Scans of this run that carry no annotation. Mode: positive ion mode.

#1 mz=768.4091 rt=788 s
strong (>30%): 482.3082 567.3240 585.3351 603.3460
medium (5-30%): 231.0431 397.3084 425.3042 464.2975 466.3133 484.3236 500.3190 639.3501 657.3568
weak (<5%): 177.0326

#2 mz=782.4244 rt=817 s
strong (>30%): 496.3230 581.3406 599.3506 617.3607
medium (5-30%): 231.0429 387.6582 411.3241 421.3109 439.3190 478.3124 480.3294 498.3382 514.3351 671.3676

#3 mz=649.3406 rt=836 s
strong (>30%): 487.2872 649.3394
weak (<5%): 326.3387 565.6729

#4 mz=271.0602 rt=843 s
strong (>30%): 173.5171 271.0597
medium (5-30%): 173.4977 202.0282
weak (<5%): 107.8977 266.4400

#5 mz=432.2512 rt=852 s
strong (>30%): 331.1299
medium (5-30%): 175.0146 231.0773 275.0672
weak (<5%): 227.0448 387.1922

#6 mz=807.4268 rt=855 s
strong (>30%): 432.1783 433.1813
medium (5-30%): 450.1886 451.1924
weak (<5%): 376.2570 432.2464 432.2791 434.1725

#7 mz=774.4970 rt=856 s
strong (>30%): 398.2403 399.2439 400.2466 401.2485
medium (5-30%): 400.7175
weak (<5%): 400.1859

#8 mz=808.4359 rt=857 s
strong (>30%): 434.1743 435.1770
medium (5-30%): 262.2528 320.2590 376.2586 433.1824 452.1848 453.1864
weak (<5%): 257.9035 258.0489 315.8869 382.8512 515.1057 542.5204

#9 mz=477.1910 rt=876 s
strong (>30%): 477.1905
medium (5-30%): 192.9388 431.1872 449.1951 459.1810
weak (<5%): 131.1496

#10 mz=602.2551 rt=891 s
strong (>30%): 268.0033
medium (5-30%): 86.0957 102.0915 104.1059 262.9404 266.9955 270.0186 283.9976 294.0188 322.0121 327.1402 345.1494 385.2213 561.3812

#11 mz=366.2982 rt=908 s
strong (>30%): 366.2979
medium (5-30%): 81.0700 88.3187 90.2478 93.6858 109.0996 117.4815 154.6279 173.4989 173.5181

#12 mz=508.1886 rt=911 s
strong (>30%): 184.0727 299.0611
medium (5-30%): 167.0546 223.0634 225.0421 285.0096 355.0702
weak (<5%): 137.8825 359.0262 418.7474 471.5470

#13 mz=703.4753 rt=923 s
strong (>30%): 335.2188 391.2447 541.3344
medium (5-30%): 365.1049 421.1319
weak (<5%): 347.0929 541.2412 680.3860

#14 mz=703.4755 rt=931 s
strong (>30%): 703.4745
medium (5-30%): 335.2184 391.2446
weak (<5%): 162.0620 197.0905 264.1444 384.8894 541.3347 575.3952 591.3534

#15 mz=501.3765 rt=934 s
strong (>30%): 501.3751
medium (5-30%): 173.4990 173.5176
weak (<5%): 95.6252 110.7619 152.2736 152.6837 156.5025 195.3880

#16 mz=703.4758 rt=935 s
strong (>30%): 703.4763
medium (5-30%): 335.2184 391.2466
weak (<5%): 229.1797 585.2805

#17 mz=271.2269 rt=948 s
strong (>30%): 124.8326 141.0370 153.8094

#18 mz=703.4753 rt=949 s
strong (>30%): 703.4833
medium (5-30%): 335.2212 391.2472 541.3397
weak (<5%): 163.9549 335.2578 374.3709 508.5446 592.3883

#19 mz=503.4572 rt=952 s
strong (>30%): 430.3674
medium (5-30%): 123.1160 299.0600 364.3214 503.4578
weak (<5%): 161.9826 176.8302 319.0042 430.4326

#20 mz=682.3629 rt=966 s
strong (>30%): 393.0858 525.1801 581.2421
medium (5-30%): 167.9280 203.0515 337.0218 366.0640 369.0769 469.1142
weak (<5%): 85.0178 149.0823

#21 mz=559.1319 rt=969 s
strong (>30%): 486.4293 559.1310
medium (5-30%): 123.1164 223.0383 420.3830

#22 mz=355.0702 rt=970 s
strong (>30%): 91.0568 285.0094
medium (5-30%): 268.9778 303.0195
weak (<5%): 97.1007 308.9002

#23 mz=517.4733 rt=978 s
strong (>30%): 123.1160 444.3830 517.4719
medium (5-30%): 81.0694 378.3360

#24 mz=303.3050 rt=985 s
strong (>30%): 173.5123
medium (5-30%): 91.0536 98.8855 121.7973 169.6212 209.4491 211.6997 293.7122

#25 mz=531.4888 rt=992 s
strong (>30%): 123.1161 458.3990 531.4875
medium (5-30%): 392.3514
weak (<5%): 130.8339 161.9783 171.0807 221.8122

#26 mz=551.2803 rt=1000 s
strong (>30%): 551.2799
medium (5-30%): 104.9923 128.0925 160.9812 202.9925 221.0044 251.0504 282.2796 295.0391 301.2113 491.2587 533.2692

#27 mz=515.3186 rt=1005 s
strong (>30%): 515.3179
weak (<5%): 191.0025 211.2680 338.0468 355.7846

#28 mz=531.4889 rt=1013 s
strong (>30%): 458.3989 531.4875
medium (5-30%): 123.1161 392.3517
weak (<5%): 198.0227 224.2512 393.2937 458.4738

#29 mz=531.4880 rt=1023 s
strong (>30%): 123.1162 392.3520 458.3988 531.4865
medium (5-30%): 86.8964 154.8292 399.7173

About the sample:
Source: Sorghum bicolor
Instrument: Orbitrap Fusion
Strain: accession PI29
Method: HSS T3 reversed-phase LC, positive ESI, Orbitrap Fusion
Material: root
Project: Sorghum Root Metabolomics
